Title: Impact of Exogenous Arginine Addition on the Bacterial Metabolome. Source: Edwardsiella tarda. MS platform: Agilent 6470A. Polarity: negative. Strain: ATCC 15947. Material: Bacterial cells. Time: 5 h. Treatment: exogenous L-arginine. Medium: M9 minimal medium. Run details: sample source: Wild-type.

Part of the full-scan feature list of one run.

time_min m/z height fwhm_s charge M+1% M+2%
8.62 452.241 2.2e6 5 - - -
8.62 178.962 8.0e5 8 - - -
8.62 113.008 4.7e5 6 - - -
8.62 112.963 4.6e5 7 - - -
8.62 138.018 4.4e5 10 - - -
8.63 117.927 3.6e6 7 - - -
8.63 522.282 2.0e6 6 1 26 -
8.63 129.974 1.9e6 9 - - -
8.63 507.283 1.4e6 5 1 28 -
8.63 449.191 1.1e6 4 - - -
8.63 607.184 9.0e5 5 - - -
8.63 514.892 8.1e5 11 - - -
8.63 424.262 7.3e5 2 - - -
8.63 317.951 5.8e5 7 - - -
8.63 112.962 5.7e5 8 - - -
8.63 155.034 4.4e5 12 - - -
8.64 576.208 4.7e5 3 - - -
8.65 554.272 2.0e6 7 1 31 -
8.65 722.213 1.8e6 3 1 31 -
8.65 129.562 6.9e5 9 - - -
8.65 648.208 6.7e5 3 - - -
8.65 602.202 4.4e5 2 - - -
8.66 875.517 1.2e6 7 - - -
8.66 604.196 8.9e5 8 - - -
8.66 115.942 6.2e5 12 - - -
8.66 1060.495 5.9e5 2 - - -
8.66 579.267 5.5e5 4 - - -
8.67 117.927 3.7e6 4 - - -
8.67 832.474 1.9e6 4 1 50 -
8.67 580.222 1.1e6 4 - - -
8.67 130.970 6.5e5 10 - - -
8.68 580.287 1.1e6 7 - - -
8.68 565.288 8.3e5 3 - - -
8.68 130.915 5.2e5 6 - - -
8.68 389.208 8.1e5 4 - - -
8.68 450.611 6.0e5 3 - - -
8.69 1374.785 2.4e6 5 1 66 39
8.69 100.282 2.0e6 3 - - -
8.69 225.383 1.3e6 4 - - -
8.69 992.506 1.2e6 6 - - -
8.69 515.289 7.4e5 3 - - -
8.69 876.520 6.8e5 6 - - -
8.69 140.010 5.7e5 5 - - -
8.69 584.225 5.5e5 4 - - -
8.69 100.394 4.9e5 3 - - -
8.70 112.819 3.3e6 5 - - -
8.70 448.412 2.9e6 3 - - -
8.70 454.146 2.8e6 4 - - -
8.70 134.893 2.5e6 3 - - -
8.70 447.648 1.0e6 4 - - -
8.70 572.297 8.6e5 4 - - -
8.70 1396.766 8.5e5 5 - - -
8.70 452.900 8.1e5 3 - - -
8.70 889.533 6.1e5 4 - - -
8.70 492.270 1.4e6 6 - - -
8.70 113.067 1.1e6 5 - - -
8.70 136.890 8.0e5 4 - - -
8.70 225.390 6.3e5 4 - - -
8.70 140.034 4.8e5 31 - - -
8.71 451.444 4.0e6 7 1 21 -
8.71 548.194 1.8e6 4 - - -
8.71 524.298 1.7e6 5 1 43 -
8.71 450.885 1.7e6 3 - - -
8.71 449.631 1.7e6 4 - - -
8.71 225.634 5.8e5 4 - - -
8.72 991.502 2.2e6 6 - - -
8.72 925.522 1.8e6 6 - - -
8.72 214.048 1.8e6 5 - - -
8.72 249.149 1.6e6 5 1 22 -
8.72 224.836 1.1e6 5 - - -
8.72 1397.769 7.1e5 5 - - -
8.72 116.904 5.3e5 13 - - -
8.72 129.565 4.7e5 8 - - -
8.72 451.098 2.3e6 4 - - -
8.72 478.256 2.0e6 5 - - -
8.72 535.241 2.0e6 6 - - -
8.72 494.289 1.7e6 4 - - -
8.72 1059.492 8.3e5 8 1 72 -
8.72 356.186 5.9e5 2 - - -
8.72 116.950 5.2e5 19 - - -
8.73 508.219 2.5e6 9 1 20 -
8.73 134.920 5.8e5 15 - - -
8.73 115.896 5.7e5 9 - - -
8.74 520.254 2.9e6 5 - - -
8.74 130.915 6.2e5 18 - - -
8.74 426.251 5.6e5 14 - - -
8.74 117.927 3.9e6 10 1 10 -
8.74 906.512 2.6e6 4 1 54 -
8.74 933.532 8.4e5 5 - - -
8.74 790.200 8.2e5 5 - - -
8.74 588.244 6.2e5 3 - - -
8.74 100.925 5.7e5 21 - - -
8.74 538.277 5.6e5 8 - - -
8.74 112.820 5.4e5 4 - - -
8.75 722.213 1.9e6 4 - - -
8.75 479.240 1.4e6 5 - - -
8.75 510.217 9.4e5 8 - - -
8.75 928.495 6.8e5 4 1 60 -
8.75 602.201 4.4e5 3 - - -
8.75 453.224 4.3e5 8 - - -
8.75 224.832 7.4e5 7 - - -
8.75 113.814 5.3e5 4 - - -
8.76 118.925 9.2e5 8 - - -
8.76 520.302 7.3e5 4 - - -
8.76 510.246 5.1e5 6 - - -
8.77 113.810 3.5e6 5 - - -
8.77 932.528 1.5e6 5 - - -
8.77 113.813 1.4e6 4 - - -
8.77 456.261 1.3e6 3 - - -
8.77 569.336 7.7e5 5 1 39 -
8.77 114.061 7.5e5 5 - - -
8.77 659.203 7.3e5 5 - - -
8.77 275.168 4.3e5 8 - - -
8.78 591.215 1.8e6 4 1 26 -
8.78 660.469 9.7e5 42 - - -
8.79 536.262 2.1e6 6 1 29 -
8.79 458.161 7.8e5 6 - - -
8.79 452.350 7.3e5 5 - - -
8.79 227.032 5.6e5 6 - - -
8.79 954.509 5.5e5 5 - - -
8.79 245.043 4.6e5 6 - - -
8.80 120.317 3.3e6 6 - - -
8.80 484.433 1.9e6 4 - - -
8.80 120.565 1.9e6 6 - - -
8.80 478.116 1.9e6 5 - - -
8.80 588.897 1.6e6 20 - - -
8.80 476.277 1.3e6 5 1 30 -
8.80 492.233 9.6e5 14 1 35 -
8.80 753.208 8.2e5 5 - - -
8.80 102.955 7.1e5 15 - - -
8.80 238.931 6.0e5 14 - - -
8.80 112.962 5.6e5 5 - - -
8.80 485.444 5.2e5 3 - - -
8.80 539.214 5.2e5 6 - - -
8.80 120.568 5.1e5 8 - - -
8.80 963.522 4.7e5 4 1 71 -
8.80 679.203 4.6e5 3 - - -
8.80 138.018 4.6e5 15 - - -
8.80 113.023 4.5e5 17 - - -
8.80 479.109 4.5e5 3 - - -
8.81 461.274 9.3e5 6 1 20 -
8.81 306.919 5.6e5 14 - - -
8.81 581.183 4.5e5 6 - - -
8.82 481.461 2.7e6 6 1 24 -
8.82 685.219 2.0e6 5 1 30 -
8.82 421.225 1.3e6 5 1 35 -
8.82 446.906 1.0e6 17 - - -
8.82 535.280 5.9e5 5 - - -
8.82 585.330 4.5e5 5 - - -
8.83 449.191 1.1e6 6 - - -
8.83 481.168 7.3e5 3 - - -
8.83 221.946 6.9e5 16 - - -
8.83 569.273 6.5e5 7 - - -
8.83 622.312 5.6e5 5 - - -
8.83 611.215 4.4e5 3 - - -
8.83 158.977 1.8e6 14 - - -
8.84 226.965 1.5e6 14 - - -
8.84 522.282 9.0e5 7 1 28 -
8.84 656.885 7.4e5 16 - - -
8.84 419.221 4.4e5 13 - - -
8.85 242.943 3.2e6 14 - - -
8.85 694.319 2.3e6 6 1 42 -
8.85 558.281 1.8e6 5 1 26 -
8.86 520.267 2.0e6 6 1 33 -
8.86 378.918 1.7e6 15 - - -
8.86 552.295 5.9e5 11 - - -
8.86 156.583 5.9e5 6 - - -
8.86 227.262 5.1e5 3 - - -
8.86 595.300 5.1e5 4 - - -
8.87 452.241 3.3e6 6 1 24 -
8.87 509.252 1.7e6 5 - - -
8.87 157.011 6.0e5 11 - - -
8.87 223.028 4.7e5 11 - - -
8.88 395.357 3.7e6 4 - - -
8.88 160.975 1.2e6 15 - - -
8.88 629.339 6.6e5 6 - - -
8.89 514.891 8.7e5 17 - - -
8.89 397.583 3.2e6 4 - - -
8.89 392.879 3.2e6 5 - - -
8.89 478.257 2.5e6 7 - - -
8.89 178.962 1.0e6 16 - - -
8.89 735.158 8.4e5 5 - - -
8.89 517.304 7.5e5 3 - - -
8.89 393.874 6.0e5 6 - - -
8.89 398.595 5.7e5 6 - - -
8.89 341.004 5.0e5 29 - - -
8.89 308.997 4.8e5 31 - - -
8.89 661.153 4.5e5 5 - - -
8.90 791.449 3.7e6 4 1 35 14
8.90 659.466 2.5e6 39 - - -
8.90 580.288 2.3e6 7 1 30 -
8.90 596.321 2.1e6 5 1 43 -
8.90 813.431 1.9e6 4 1 39 19
8.90 803.448 1.7e6 4 1 46 17
8.90 667.170 1.7e6 6 1 24 -
8.90 453.180 1.2e6 6 - - -
8.90 525.177 1.1e6 5 - - -
8.90 167.010 8.7e5 7 - - -
8.90 881.417 8.1e5 4 - - -
8.90 115.802 7.6e5 6 - - -
8.90 633.201 7.6e5 9 1 48 -
8.90 577.188 6.9e5 6 - - -
8.90 173.925 5.4e5 17 - - -
8.90 549.152 4.8e5 7 - - -
8.90 362.941 4.8e5 14 - - -
8.91 185.021 2.7e6 7 - - -
8.91 593.164 1.4e6 6 1 26 -
8.91 480.196 1.1e6 6 - - -
8.91 115.922 8.7e5 6 - - -
8.91 101.805 7.8e5 6 - - -
8.91 834.491 6.2e5 3 - - -
8.91 259.000 4.5e5 19 - - -
8.91 566.311 4.4e5 4 - - -
8.91 506.248 2.5e6 4 1 22 -
8.91 475.207 2.4e6 6 1 22 -
8.91 479.259 8.7e5 7 - - -
8.91 241.216 8.3e5 4 - - -
8.91 455.176 5.5e5 6 - - -
8.91 846.491 4.8e5 7 1 53 -
8.92 609.316 4.8e5 3 - - -
8.92 565.176 4.6e5 7 - - -
8.92 466.216 4.5e5 6 - - -
8.93 144.922 2.8e6 16 - - -
8.93 310.930 1.7e6 16 - - -
8.93 198.931 1.6e6 16 - - -
8.93 512.289 1.5e6 18 2 58 -
8.93 118.925 1.1e6 6 - - -
8.93 580.326 9.6e5 4 - - -
8.93 598.315 6.0e5 5 1 51 -
8.94 129.974 2.3e6 16 - - -
8.94 435.251 9.6e5 23 - - -
8.94 294.952 6.3e5 14 - - -
8.94 249.963 5.7e5 14 - - -
8.94 227.142 4.7e5 3 - - -
8.95 521.298 1.9e6 5 1 31 -
8.96 536.298 2.3e6 5 1 29 -
8.96 546.283 8.9e5 6 1 37 -
8.98 117.927 3.9e6 6 - - -
8.98 614.330 3.6e6 6 1 27 -
8.99 668.240 3.5e6 4 1 30 -
8.99 481.277 2.7e6 2 - - -
8.99 662.225 7.8e5 3 - - -
8.99 141.018 4.5e5 13 - - -
9.00 736.228 1.5e6 4 - - -
9.00 441.252 1.5e6 10 - - -
9.00 224.835 8.8e5 7 - - -
9.00 522.234 2.1e6 7 - - -
9.00 594.236 1.0e6 4 - - -
9.00 115.942 7.1e5 7 - - -
9.00 128.958 6.4e5 21 - - -
9.00 129.018 6.4e5 29 - - -
9.00 579.305 5.8e5 2 - - -
9.01 476.277 3.1e6 5 1 24 -
9.01 461.542 7.8e5 4 - - -
9.01 130.971 7.0e5 10 - - -
9.01 1026.592 5.3e5 2 - - -
9.01 116.951 4.8e5 10 - - -
9.01 118.164 1.3e6 2 - - -
9.02 953.552 1.6e6 5 - - -
9.02 1416.832 1.3e6 4 - - -
9.02 915.551 6.1e5 8 - - -
9.03 463.623 2.4e6 5 - - -
9.03 485.276 1.4e6 5 - - -
9.03 116.324 1.4e6 6 - - -
9.03 227.032 5.7e5 5 - - -
9.03 116.323 3.4e6 5 - - -
9.03 463.617 2.1e6 5 - - -
9.03 506.286 1.6e6 5 - - -
9.04 461.312 3.8e6 2 - - -
9.04 118.165 2.2e6 2 - - -
9.04 562.207 2.1e6 4 - - -
9.04 196.037 2.0e6 4 - - -
9.04 103.397 1.7e6 4 - - -
9.04 482.219 1.5e6 6 - - -
9.04 116.571 1.4e6 5 - - -
9.04 232.391 1.3e6 4 - - -
9.04 118.286 7.6e5 3 - - -
9.04 232.642 6.5e5 3 - - -
9.04 103.509 5.5e5 3 - - -
9.04 484.428 3.5e6 3 - - -
9.04 120.565 3.3e6 5 - - -
9.04 581.181 1.8e6 3 - - -
9.04 134.893 1.6e6 4 - - -
9.04 120.568 1.5e6 5 - - -
9.04 1411.827 1.3e6 3 1 82 -
9.04 529.303 1.2e6 6 - - -
9.04 140.010 9.4e5 4 - - -
9.04 232.397 8.3e5 4 - - -
9.04 313.238 4.4e5 3 - - -
9.05 469.257 3.6e6 6 - - -
9.05 538.315 3.1e6 5 - - -
9.05 622.311 1.5e6 3 - - -
9.05 464.930 1.3e6 2 - - -
9.05 224.836 1.3e6 5 - - -
9.05 1417.833 6.4e5 4 - - -
9.05 120.815 5.8e5 4 - - -
9.06 495.144 2.7e6 5 - - -
9.06 943.580 2.5e6 3 1 54 -
9.06 536.261 2.3e6 7 - - -
9.06 1019.535 1.7e6 6 1 52 -
9.06 1325.792 1.0e6 3 1 69 -
9.06 963.524 6.5e5 4 - - -
9.06 1091.619 3.0e6 4 1 53 17
9.06 465.342 1.7e6 6 - - -
9.06 968.524 1.4e6 6 1 51 -
9.07 577.326 1.8e6 5 1 39 -
9.07 116.076 1.0e6 6 - - -
9.07 435.251 1.0e6 9 - - -
9.07 539.320 9.7e5 3 - - -
9.07 1113.598 6.4e5 3 - - -
9.07 395.371 3.7e6 2 - - -
9.07 872.507 2.7e6 4 1 45 -
9.07 481.321 2.2e6 4 - - -
9.07 156.583 1.5e6 5 - - -
9.07 595.295 9.6e5 3 - - -
9.07 106.918 7.8e5 6 - - -
9.07 313.096 7.4e5 5 - - -
9.07 156.587 6.8e5 5 - - -
9.07 116.903 4.7e5 9 - - -
9.08 882.488 2.3e6 4 1 53 -
9.08 877.487 1.1e6 4 - - -
9.08 1022.558 8.2e5 4 1 86 -
9.08 669.244 8.1e5 4 - - -
9.08 863.515 6.5e5 5 - - -
9.09 395.286 1.8e6 3 - - -
9.09 520.302 1.1e6 3 - - -
9.09 534.318 9.7e5 4 - - -
9.09 480.196 8.6e5 7 - - -
9.09 396.248 1.4e6 4 - - -
9.09 117.935 8.7e5 23 - - -
9.10 694.319 2.4e6 4 1 41 -
9.11 791.449 3.8e6 5 1 43 -
9.11 558.281 1.5e6 5 1 44 -
9.11 310.930 1.2e6 9 - - -
9.11 397.571 1.1e6 3 - - -
9.11 813.431 1.1e6 4 - - -
9.11 617.231 9.5e5 3 - - -
9.11 453.179 7.9e5 4 - - -
9.11 667.170 7.6e5 2 - - -
9.11 1026.590 6.9e5 8 - - -
9.11 525.177 5.3e5 2 - - -
9.12 391.194 2.4e6 4 1 28 -
9.12 599.182 2.1e6 4 1 28 -
9.12 803.448 1.7e6 5 1 46 -
9.12 583.351 9.5e5 4 - - -
9.12 446.906 8.5e5 9 - - -
9.12 101.805 7.6e5 6 - - -
9.12 130.970 6.9e5 9 - - -
9.12 115.942 6.5e5 3 - - -
9.12 229.207 6.3e5 5 - - -
9.12 249.152 5.7e5 7 - - -
9.12 934.545 5.6e5 4 - - -
9.12 116.950 4.7e5 5 - - -
9.12 167.010 2.3e6 9 - - -
9.12 397.585 1.9e6 5 - - -
9.12 242.943 1.9e6 7 - - -
9.12 392.877 1.9e6 5 - - -
9.12 475.206 1.3e6 5 - - -
9.12 512.789 9.8e5 6 - - -
9.12 494.288 6.8e5 4 - - -
9.13 397.578 3.2e6 4 - - -
9.13 580.326 2.5e6 5 - - -
9.13 198.931 1.3e6 6 - - -
9.13 525.282 1.3e6 3 - - -
9.13 566.310 9.7e5 4 - - -
9.13 870.489 9.5e5 3 - - -
9.13 645.450 6.1e5 4 - - -
9.13 561.296 5.4e5 4 - - -
9.13 391.001 4.8e5 4 - - -
9.14 144.922 2.7e6 8 - - -
9.14 509.252 2.4e6 7 1 24 -
9.14 588.253 2.3e6 4 1 43 -
9.14 905.566 1.7e6 3 1 49 -
9.14 517.304 1.6e6 5 - - -
9.14 113.320 1.2e6 4 - - -
9.14 356.186 1.2e6 4 - - -
9.14 656.240 1.1e6 3 - - -
9.14 455.175 9.0e5 4 - - -
9.14 518.250 8.3e5 5 - - -
9.14 110.984 6.6e5 4 - - -
9.14 102.955 6.5e5 7 - - -
9.14 160.975 6.4e5 7 - - -
9.14 128.958 5.5e5 7 - - -
9.14 939.547 5.5e5 3 - - -
9.14 524.298 5.3e5 3 - - -
9.15 546.283 2.1e6 7 1 29 -
9.15 129.974 1.9e6 7 - - -
9.15 552.202 1.8e6 5 - - -
9.15 158.977 1.4e6 5 - - -
9.15 1025.585 1.2e6 15 - - -
9.15 839.447 1.1e6 4 - - -
9.15 253.145 1.1e6 7 - - -
9.15 579.305 1.1e6 7 - - -
9.15 378.918 1.0e6 7 - - -
9.15 178.962 1.0e6 5 - - -
9.15 226.965 9.8e5 5 - - -
9.15 592.325 6.3e5 5 - - -
9.15 903.500 6.0e5 4 - - -
9.15 134.920 5.7e5 10 - - -
9.15 306.919 5.2e5 8 - - -
